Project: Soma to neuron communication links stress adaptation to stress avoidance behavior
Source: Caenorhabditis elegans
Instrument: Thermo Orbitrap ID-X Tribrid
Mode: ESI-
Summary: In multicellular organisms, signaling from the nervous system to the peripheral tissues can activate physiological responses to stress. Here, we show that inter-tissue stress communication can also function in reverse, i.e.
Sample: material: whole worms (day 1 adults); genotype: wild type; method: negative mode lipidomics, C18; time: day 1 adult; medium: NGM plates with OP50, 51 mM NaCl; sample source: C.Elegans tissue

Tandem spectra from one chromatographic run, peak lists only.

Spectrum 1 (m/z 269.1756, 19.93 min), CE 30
peaks <- data.frame(mz = c(72.9398, 269.1772),
  intensity = c(538, 999))

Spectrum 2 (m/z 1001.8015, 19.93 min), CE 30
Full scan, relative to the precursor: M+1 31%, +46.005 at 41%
peaks <- data.frame(mz = c(148.9632, 177.1800, 190.0004, 284.1341, 405.8080, 462.0699, 510.2789, 612.7498),
  intensity = c(877, 850, 999, 833, 869, 809, 852, 978))

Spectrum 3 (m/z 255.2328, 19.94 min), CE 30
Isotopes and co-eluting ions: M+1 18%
peaks <- data.frame(mz = c(255.1223, 255.1987, 255.2327),
  intensity = c(6, 61, 999))

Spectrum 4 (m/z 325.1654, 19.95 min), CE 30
peaks <- data.frame(mz = c(325.1648, 325.2383, 325.2754, 325.3141),
  intensity = c(791, 730, 474, 999))

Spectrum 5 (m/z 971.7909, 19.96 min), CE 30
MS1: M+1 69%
peaks <- data.frame(mz = c(145.0088, 219.0092, 241.2177, 242.2215, 255.2339, 269.2480, 270.2537, 971.7834),
  intensity = c(206, 207, 515, 357, 414, 999, 242, 596))

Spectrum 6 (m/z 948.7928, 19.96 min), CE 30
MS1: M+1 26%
peaks <- data.frame(mz = c(101.1643, 108.7728, 451.5984, 461.1779, 531.8785, 592.9824),
  intensity = c(903, 999, 979, 871, 807, 795))

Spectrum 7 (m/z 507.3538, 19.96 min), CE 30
peaks <- data.frame(mz = c(59.0139, 83.8673, 219.1339, 429.8553, 433.7038, 446.2056),
  intensity = c(999, 344, 344, 429, 374, 376))

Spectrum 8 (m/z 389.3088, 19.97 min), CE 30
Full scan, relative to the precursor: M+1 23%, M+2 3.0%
peaks <- data.frame(mz = c(59.0138),
  intensity = c(999))

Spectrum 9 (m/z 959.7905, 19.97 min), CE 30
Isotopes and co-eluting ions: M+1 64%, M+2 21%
peaks <- data.frame(mz = c(170.8243, 194.9210, 205.8772, 808.4907, 848.8327),
  intensity = c(848, 837, 766, 999, 838))

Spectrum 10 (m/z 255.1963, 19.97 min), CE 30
peaks <- data.frame(mz = c(255.1626, 255.1986, 255.2327, 255.2585),
  intensity = c(9, 64, 999, 20))

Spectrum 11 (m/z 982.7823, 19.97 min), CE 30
peaks <- data.frame(mz = c(156.9301, 267.2326, 269.2477, 281.2480, 295.2627),
  intensity = c(73, 728, 104, 999, 160))

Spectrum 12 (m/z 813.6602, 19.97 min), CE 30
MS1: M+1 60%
peaks <- data.frame(mz = c(89.9472, 180.0712, 181.0855, 548.0417, 809.4964),
  intensity = c(955, 832, 955, 999, 939))

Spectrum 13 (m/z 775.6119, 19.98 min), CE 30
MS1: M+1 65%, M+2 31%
peaks <- data.frame(mz = c(145.8926, 152.9958, 305.2486, 306.2517, 446.3260, 715.5917, 716.6010),
  intensity = c(68, 80, 629, 158, 74, 999, 155))

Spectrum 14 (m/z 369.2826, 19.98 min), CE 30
peaks <- data.frame(mz = c(59.0140, 99.0091, 101.0262, 115.9469, 130.9393, 300.2886, 348.3018, 369.2847),
  intensity = c(238, 202, 101, 107, 123, 123, 110, 999))

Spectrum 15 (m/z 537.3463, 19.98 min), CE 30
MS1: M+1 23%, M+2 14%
peaks <- data.frame(mz = c(59.0138, 156.0462, 171.0847, 316.9968, 442.6817, 461.9884, 477.3254),
  intensity = c(999, 316, 292, 286, 288, 321, 887))

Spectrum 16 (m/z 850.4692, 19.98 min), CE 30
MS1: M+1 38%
peaks <- data.frame(mz = c(106.7380, 109.5041, 124.5802, 341.2148),
  intensity = c(922, 906, 999, 904))

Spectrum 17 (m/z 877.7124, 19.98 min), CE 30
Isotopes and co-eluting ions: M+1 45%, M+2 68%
peaks <- data.frame(mz = c(388.9325, 539.8387),
  intensity = c(932, 999))

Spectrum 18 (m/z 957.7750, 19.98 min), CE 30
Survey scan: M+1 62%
peaks <- data.frame(mz = c(121.0747, 299.2531, 642.9091, 665.1535, 667.0867),
  intensity = c(773, 847, 904, 999, 867))

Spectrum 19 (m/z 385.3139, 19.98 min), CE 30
peaks <- data.frame(mz = c(59.0139, 66.9266, 91.0220, 369.2840, 385.3151),
  intensity = c(544, 308, 461, 999, 755))

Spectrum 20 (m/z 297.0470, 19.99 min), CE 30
peaks <- data.frame(mz = c(58.0046, 87.9687),
  intensity = c(881, 999))

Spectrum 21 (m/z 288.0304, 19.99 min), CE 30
peaks <- data.frame(mz = c(59.0139, 185.9623, 203.9730, 227.9731, 228.9806),
  intensity = c(999, 22, 153, 161, 39))

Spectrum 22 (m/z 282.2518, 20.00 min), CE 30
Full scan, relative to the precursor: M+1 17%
peaks <- data.frame(mz = c(201.0250, 228.2776, 273.3102, 282.2516),
  intensity = c(72, 58, 54, 999))

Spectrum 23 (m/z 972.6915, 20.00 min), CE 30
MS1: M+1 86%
peaks <- data.frame(mz = c(231.9044, 252.2547, 255.2313, 269.2501, 499.0110),
  intensity = c(808, 975, 836, 999, 904))

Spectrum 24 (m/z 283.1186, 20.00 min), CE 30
peaks <- data.frame(mz = c(282.2517, 283.1974, 283.2642, 283.3467),
  intensity = c(9, 9, 999, 7))

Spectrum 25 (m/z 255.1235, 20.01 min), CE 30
peaks <- data.frame(mz = c(255.1610, 255.1989, 255.2327),
  intensity = c(11, 53, 999))

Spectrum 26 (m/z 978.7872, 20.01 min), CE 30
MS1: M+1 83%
peaks <- data.frame(mz = c(265.2180, 267.2344, 279.2332, 280.7561, 593.4651, 978.7914),
  intensity = c(239, 109, 999, 99, 87, 319))

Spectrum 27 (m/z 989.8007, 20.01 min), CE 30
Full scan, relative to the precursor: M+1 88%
peaks <- data.frame(mz = c(198.7834, 294.1753, 904.3840),
  intensity = c(819, 999, 935))

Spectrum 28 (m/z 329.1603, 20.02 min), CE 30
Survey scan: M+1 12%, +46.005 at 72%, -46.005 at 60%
peaks <- data.frame(mz = c(55.8927, 59.0139, 60.0225, 87.0086, 329.1628),
  intensity = c(372, 999, 339, 412, 960))

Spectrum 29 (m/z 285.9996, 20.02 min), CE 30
peaks <- data.frame(mz = c(59.0139, 63.8927, 152.8691, 155.1148),
  intensity = c(999, 131, 152, 132))

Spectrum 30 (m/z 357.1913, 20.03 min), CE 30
peaks <- data.frame(mz = c(59.0140, 87.0088, 101.0698, 101.8945, 104.0830, 143.0720, 341.2964, 357.1876),
  intensity = c(999, 726, 341, 330, 397, 369, 479, 521))

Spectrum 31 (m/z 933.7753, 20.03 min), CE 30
peaks <- data.frame(mz = c(161.8903, 285.0142, 448.3910, 709.5827),
  intensity = c(838, 999, 972, 940))

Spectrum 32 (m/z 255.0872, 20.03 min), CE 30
peaks <- data.frame(mz = c(255.1624, 255.1989, 255.2328, 255.3012),
  intensity = c(8, 61, 999, 7))

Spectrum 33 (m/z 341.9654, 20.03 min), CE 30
peaks <- data.frame(mz = c(59.0139, 62.9216, 68.9958, 112.9856, 128.8522, 129.0260),
  intensity = c(167, 137, 207, 999, 161, 162))

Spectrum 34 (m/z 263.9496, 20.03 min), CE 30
peaks <- data.frame(mz = c(81.0139, 83.2842, 87.4430, 252.3522),
  intensity = c(846, 783, 999, 990))

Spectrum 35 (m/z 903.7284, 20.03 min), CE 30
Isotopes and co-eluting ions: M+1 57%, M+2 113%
peaks <- data.frame(mz = c(142.1816, 148.0853, 223.1642, 815.6740),
  intensity = c(999, 800, 890, 875))

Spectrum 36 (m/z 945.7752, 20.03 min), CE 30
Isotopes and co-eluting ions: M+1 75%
peaks <- data.frame(mz = c(99.7482, 247.0795, 294.4330),
  intensity = c(813, 894, 999))

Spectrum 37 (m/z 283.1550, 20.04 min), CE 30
peaks <- data.frame(mz = c(283.1984, 283.2643, 283.3465),
  intensity = c(8, 999, 7))

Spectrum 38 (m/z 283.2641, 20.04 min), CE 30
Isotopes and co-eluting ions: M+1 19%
peaks <- data.frame(mz = c(283.1837, 283.1978, 283.2643, 283.3293, 283.3468),
  intensity = c(6, 7, 999, 5, 7))

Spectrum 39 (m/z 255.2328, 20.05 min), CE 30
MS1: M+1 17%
peaks <- data.frame(mz = c(255.1997, 255.2328),
  intensity = c(51, 999))

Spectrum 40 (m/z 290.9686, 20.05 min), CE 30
peaks <- data.frame(mz = c(59.0136, 61.9883, 69.9980, 127.0010, 141.0159, 271.0154),
  intensity = c(103, 999, 45, 54, 50, 57))

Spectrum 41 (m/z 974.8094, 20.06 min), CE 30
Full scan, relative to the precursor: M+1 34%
peaks <- data.frame(mz = c(164.3460, 716.0246),
  intensity = c(999, 944))

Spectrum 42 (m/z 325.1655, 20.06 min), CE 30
peaks <- data.frame(mz = c(66.0500, 238.1221, 281.2097, 325.1678),
  intensity = c(333, 371, 443, 999))

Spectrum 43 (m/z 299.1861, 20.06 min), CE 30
peaks <- data.frame(mz = c(59.0140, 87.0091, 119.1468, 217.0035),
  intensity = c(987, 308, 212, 999))

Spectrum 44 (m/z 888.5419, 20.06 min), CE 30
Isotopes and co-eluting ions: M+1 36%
peaks <- data.frame(mz = c(145.0111, 237.1431, 322.7522, 789.4493),
  intensity = c(967, 827, 883, 999))

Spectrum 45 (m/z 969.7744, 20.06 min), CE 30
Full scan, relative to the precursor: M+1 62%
peaks <- data.frame(mz = c(342.7444, 377.4729),
  intensity = c(999, 911))

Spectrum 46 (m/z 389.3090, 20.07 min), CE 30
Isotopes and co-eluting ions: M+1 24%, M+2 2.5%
peaks <- data.frame(mz = c(59.0138),
  intensity = c(999))

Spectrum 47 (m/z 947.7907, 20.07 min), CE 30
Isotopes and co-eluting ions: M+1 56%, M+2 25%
peaks <- data.frame(mz = c(207.0372, 319.4739, 327.0462, 740.1020),
  intensity = c(796, 849, 822, 999))

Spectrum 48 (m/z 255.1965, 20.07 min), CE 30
peaks <- data.frame(mz = c(173.0459, 255.1993),
  intensity = c(153, 999))

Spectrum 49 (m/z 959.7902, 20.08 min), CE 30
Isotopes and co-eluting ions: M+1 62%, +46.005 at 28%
peaks <- data.frame(mz = c(116.5218, 127.6757, 146.9990, 152.6238, 160.7682, 258.8728),
  intensity = c(889, 892, 961, 999, 887, 925))

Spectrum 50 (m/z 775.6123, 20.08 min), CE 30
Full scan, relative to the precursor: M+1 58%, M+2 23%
peaks <- data.frame(mz = c(82.9849, 99.0377, 189.1221, 305.2504, 715.5915, 716.5916),
  intensity = c(67, 77, 68, 254, 999, 165))

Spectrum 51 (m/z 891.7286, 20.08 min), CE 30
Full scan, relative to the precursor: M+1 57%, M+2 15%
peaks <- data.frame(mz = c(111.0274, 134.1755, 160.0919, 216.0612, 276.9359, 375.6970, 387.1846, 439.1431, 447.0232, 600.8430, 628.1993, 713.8056, 818.4892, 842.3707),
  intensity = c(877, 984, 968, 881, 960, 880, 883, 919, 879, 891, 895, 957, 932, 999))

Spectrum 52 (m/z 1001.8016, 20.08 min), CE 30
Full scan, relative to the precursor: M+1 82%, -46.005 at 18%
peaks <- data.frame(mz = c(194.3906, 524.8517),
  intensity = c(968, 999))

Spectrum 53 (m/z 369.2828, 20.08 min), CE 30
peaks <- data.frame(mz = c(59.0138, 59.0448, 99.0090, 356.8440, 369.2853),
  intensity = c(320, 106, 305, 110, 999))

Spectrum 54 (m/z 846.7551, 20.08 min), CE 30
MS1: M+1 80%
peaks <- data.frame(mz = c(281.2504, 292.2393, 472.2858, 487.2039, 494.7049, 517.9180),
  intensity = c(999, 723, 807, 888, 758, 777))

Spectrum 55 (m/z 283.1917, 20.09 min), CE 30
peaks <- data.frame(mz = c(283.1982, 283.2642),
  intensity = c(7, 999))

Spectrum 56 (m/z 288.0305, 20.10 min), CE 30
peaks <- data.frame(mz = c(59.0139, 185.9627, 203.9731, 227.9732, 228.9806),
  intensity = c(999, 25, 150, 161, 46))

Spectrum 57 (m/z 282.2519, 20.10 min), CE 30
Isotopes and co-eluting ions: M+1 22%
peaks <- data.frame(mz = c(52.1790, 76.0701, 282.2522),
  intensity = c(68, 73, 999))

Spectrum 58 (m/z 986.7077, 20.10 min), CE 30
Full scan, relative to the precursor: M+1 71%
peaks <- data.frame(mz = c(269.2481, 375.2466, 450.9264, 506.2074),
  intensity = c(999, 881, 836, 797))

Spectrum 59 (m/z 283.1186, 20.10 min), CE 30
peaks <- data.frame(mz = c(282.2498, 283.1978, 283.2641, 283.3466),
  intensity = c(10, 10, 999, 7))

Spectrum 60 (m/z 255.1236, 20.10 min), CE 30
peaks <- data.frame(mz = c(255.1230, 255.1623, 255.1989, 255.2327, 255.2587),
  intensity = c(7, 8, 57, 999, 21))
